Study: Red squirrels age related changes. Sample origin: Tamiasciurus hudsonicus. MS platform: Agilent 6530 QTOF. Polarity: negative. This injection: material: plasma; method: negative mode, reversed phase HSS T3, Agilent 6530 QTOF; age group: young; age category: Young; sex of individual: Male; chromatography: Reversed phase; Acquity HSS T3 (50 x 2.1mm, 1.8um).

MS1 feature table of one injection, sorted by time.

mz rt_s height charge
657.523 1705 3.5e3 1
681.624 1708 3.6e3 1
249.843 1708 1.2e3 -
680.620 1709 6.9e3 -
764.567 1709 1.2e3 1
102.944 1713 3.1e3 -
249.846 1714 1.4e3 -
284.880 1714 1.4e3 -
184.910 1716 1.3e3 -
203.973 1718 1.2e3 -
174.881 1718 1.2e3 -
218.959 1719 1.3e3 -
201.887 1720 1.3e3 -
138.896 1721 1.2e3 -
493.336 1724 2.0e3 1
102.934 1725 3.1e3 -
192.927 1727 1.3e3 -
284.878 1730 1.7e3 -
249.843 1731 1.2e3 -
230.871 1732 2.1e3 -
201.885 1732 1.2e3 -
164.923 1736 2.0e3 -
102.943 1739 2.9e3 -
230.873 1744 1.7e3 -
184.907 1746 1.2e3 -
188.903 1749 1.7e3 -
182.898 1750 1.2e3 -
768.581 1752 2.3e3 1
672.608 1753 2.1e3 1
102.943 1753 3.1e3 -
164.923 1755 2.0e3 -
138.895 1757 1.4e3 -
914.684 1758 1.2e3 -
102.942 1761 3.0e3 -
174.882 1764 1.2e3 -
284.877 1768 1.5e3 -
102.954 1772 2.7e3 -
778.586 1773 1.6e3 -
164.924 1775 2.0e3 -
207.922 1780 1.3e3 -
102.933 1784 3.0e3 -
242.943 1784 1.4e3 -
138.897 1788 1.2e3 -
184.907 1795 1.1e3 -
